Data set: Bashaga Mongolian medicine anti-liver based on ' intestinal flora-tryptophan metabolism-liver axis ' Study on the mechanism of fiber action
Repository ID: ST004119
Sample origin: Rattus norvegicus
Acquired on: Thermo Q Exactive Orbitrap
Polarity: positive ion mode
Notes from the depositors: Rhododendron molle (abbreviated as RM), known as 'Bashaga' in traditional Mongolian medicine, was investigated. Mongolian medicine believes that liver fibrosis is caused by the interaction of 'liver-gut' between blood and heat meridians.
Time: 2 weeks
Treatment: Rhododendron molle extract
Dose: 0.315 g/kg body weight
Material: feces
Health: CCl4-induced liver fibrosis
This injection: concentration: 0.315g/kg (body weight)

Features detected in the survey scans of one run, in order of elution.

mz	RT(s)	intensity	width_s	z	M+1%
328.223	189	3.4e5	9	-	-
337.140	189	3.3e5	26	-	-
280.082	189	3.2e5	9	-	-
322.212	189	2.9e5	13	-	-
167.999	189	2.8e5	47	-	-
301.085	189	2.7e5	7	-	-
287.139	189	2.6e5	15	-	-
169.050	189	2.5e5	19	-	-
174.954	189	2.4e5	26	-	-
288.181	189	2.1e5	19	-	-
154.996	189	2.1e5	15	-	-
112.076	189	2.0e5	9	-	-
169.086	189	1.9e5	13	-	-
294.170	189	1.8e5	15	-	-
427.357	192	4.1e5	47	-	-
321.145	192	3.5e5	30	-	-
232.155	192	2.2e5	11	-	-
144.081	194	2.6e6	9	1	11
324.192	194	8.9e5	13	-	-
306.137	194	7.1e5	13	-	-
286.144	194	5.8e5	9	-	-
247.108	194	4.0e5	26	-	-
333.181	194	2.9e5	15	-	-
278.196	196	2.2e6	19	1	14
302.196	196	6.3e5	13	-	-
308.243	196	5.2e5	17	-	-
285.123	196	3.3e5	11	-	-
229.097	196	3.3e5	9	-	-
498.281	196	2.9e5	13	-	-
261.087	196	1.8e5	9	-	-
275.139	198	1.3e6	11	-	-
245.186	198	7.8e5	15	-	-
307.985	198	7.5e5	9	-	-
247.144	198	2.8e5	17	-	-
461.228	200	2.6e6	9	-	-
138.055	200	1.3e6	11	-	-
158.097	200	1.1e6	6	-	-
244.097	200	8.4e5	9	-	-
306.181	200	7.9e5	9	-	-
303.006	200	7.7e5	9	-	-
283.201	200	5.9e5	6	-	-
262.119	200	5.4e5	9	-	-
339.191	200	5.4e5	13	-	-
115.964	200	4.6e5	32	-	-
342.202	200	4.5e5	11	-	-
248.139	200	4.1e5	11	-	-
241.107	200	3.8e5	21	-	-
289.118	200	3.8e5	11	-	-
134.060	200	3.8e5	34	-	-
194.118	200	3.5e5	9	-	-
107.073	200	3.4e5	9	-	-
251.175	200	3.2e5	15	-	-
313.163	200	3.1e5	30	-	-
355.223	200	2.9e5	17	-	-
529.230	200	2.8e5	9	-	-
173.022	200	2.6e5	9	-	-
316.212	200	2.6e5	13	-	-
246.170	200	2.0e5	17	-	-
169.977	202	2.6e6	71	-	-
152.995	202	1.7e6	56	-	-
459.213	202	1.2e6	9	-	-
225.149	202	1.1e6	11	-	-
207.138	202	9.7e5	11	-	-
279.170	202	8.8e5	17	-	-
130.163	202	8.6e5	11	-	-
354.145	202	8.5e5	9	-	-
367.248	202	7.0e5	13	-	-
315.168	202	6.8e5	17	-	-
375.192	202	6.6e5	11	-	-
155.991	202	6.4e5	51	-	-
322.201	202	4.3e5	15	-	-
381.190	202	4.2e5	36	-	-
111.985	202	3.5e5	53	-	-
323.196	202	3.0e5	15	-	-
201.112	202	2.7e5	13	-	-
178.050	202	2.6e5	13	-	-
302.207	202	2.5e5	26	-	-
336.192	202	2.3e5	22	-	-
364.222	202	2.2e5	11	-	-
236.165	202	2.1e5	13	-	-
110.522	205	1.5e6	43	-	-
131.156	205	6.6e5	9	-	-
138.995	205	5.6e5	77	-	-
109.522	205	3.7e5	34	-	-
288.171	205	2.9e5	13	-	-
333.133	207	1.4e6	9	-	-
520.448	207	1.1e6	15	-	-
402.263	207	9.3e5	11	-	-
243.123	207	8.3e5	17	-	-
229.143	207	7.5e5	11	-	-
222.076	207	7.2e5	11	-	-
297.112	207	7.2e5	9	-	-
315.123	207	5.7e5	15	-	-
269.138	207	5.5e5	32	-	-
366.285	207	5.2e5	9	-	-
282.134	207	4.7e5	11	-	-
482.286	207	4.3e5	11	-	-
174.055	207	4.1e5	17	-	-
283.116	207	3.9e5	11	-	-
313.118	207	3.4e5	13	-	-
176.071	207	2.9e5	11	-	-
109.065	207	2.1e5	19	-	-
118.065	209	2.6e6	11	-	-
411.285	209	1.8e6	17	-	-
462.288	209	1.6e6	6	-	-
267.120	209	1.6e6	9	-	-
566.427	209	1.5e6	9	-	-
177.128	209	1.5e6	11	-	-
269.175	209	1.4e6	21	-	-
181.122	209	1.4e6	11	-	-
251.164	209	1.3e6	15	-	-
145.101	209	1.2e6	32	-	-
637.287	209	1.2e6	9	1	38
484.302	209	1.1e6	11	-	-
144.175	209	1.1e6	9	-	-
217.159	209	1.0e6	9	-	-
149.096	209	9.4e5	17	-	-
588.409	209	9.3e5	9	-	-
131.086	209	9.2e5	34	-	-
255.211	209	8.6e5	23	-	-
466.291	209	8.2e5	11	-	-
475.339	209	8.2e5	9	-	-
150.058	209	7.9e5	11	-	-
149.133	209	7.8e5	11	-	-
417.157	209	7.8e5	9	-	-
197.081	209	6.5e5	9	-	-
273.221	209	5.2e5	11	-	-
405.225	209	4.6e5	11	-	-
248.164	209	4.4e5	19	-	-
107.086	209	4.3e5	15	-	-
166.991	209	4.2e5	58	-	-
477.295	209	3.7e5	30	-	-
150.027	209	3.6e5	19	-	-
332.230	209	3.2e5	15	-	-
105.070	209	3.0e5	34	-	-
173.096	209	2.8e5	13	-	-
312.180	209	2.1e5	19	-	-
304.121	211	1.5e6	11	-	-
242.154	211	8.9e5	9	-	-
385.220	211	7.5e5	15	-	-
235.133	211	7.0e5	51	-	-
673.288	211	6.4e5	17	-	-
175.112	211	5.3e5	43	-	-
135.081	211	5.3e5	49	-	-
225.123	211	4.9e5	17	-	-
250.180	211	4.8e5	15	-	-
117.070	211	4.2e5	47	-	-
271.154	211	3.7e5	32	-	-
667.297	211	3.6e5	9	-	-
345.206	211	3.6e5	19	-	-
147.081	211	3.4e5	53	-	-
459.344	211	3.2e5	19	-	-
199.097	211	2.1e5	21	-	-
169.122	211	2.0e5	11	-	-
141.091	211	2.0e5	39	-	-
133.101	213	2.0e6	15	-	-
611.343	213	1.9e6	11	-	-
905.679	213	1.3e6	8	-	-
477.369	213	8.5e5	11	-	-
576.437	213	7.5e5	8	-	-
289.155	213	3.3e5	17	-	-
165.128	213	3.1e5	28	-	-
125.060	213	2.6e5	24	-	-
509.886	215	2.2e6	8	2	54
249.112	215	1.5e6	17	-	-
179.107	215	1.2e6	11	-	-
225.112	215	1.1e6	17	-	-
209.154	215	8.8e5	11	-	-
207.102	215	7.5e5	21	-	-
227.164	215	7.0e5	11	-	-
165.091	215	6.9e5	43	-	-
324.089	215	6.9e5	9	-	-
216.232	215	6.9e5	8	-	-
151.112	215	6.4e5	17	-	-
265.144	215	6.3e5	38	-	-
161.096	215	6.0e5	24	-	-
330.264	215	5.9e5	21	-	-
191.070	215	5.6e5	8	-	-
283.154	215	5.4e5	13	-	-
307.165	215	5.1e5	8	-	-
223.097	215	5.0e5	15	-	-
155.070	215	4.8e5	30	-	-
377.291	215	4.7e5	15	-	-
189.091	215	4.6e5	24	-	-
163.148	215	4.5e5	17	-	-
223.133	215	4.2e5	36	-	-
521.451	215	4.2e5	13	-	-
491.385	215	4.0e5	11	-	-
237.076	215	4.0e5	13	-	-
419.171	215	3.8e5	8	-	-
535.375	215	2.8e5	11	-	-
363.238	215	2.3e5	9	-	-
394.280	217	2.4e6	11	-	-
651.302	217	2.4e6	9	-	-
221.154	217	2.2e6	17	-	-
119.086	217	1.5e6	19	-	-
205.159	217	1.4e6	11	-	-
196.017	217	1.3e6	53	-	-
187.148	217	1.2e6	19	-	-
109.023	217	1.2e6	41	-	-
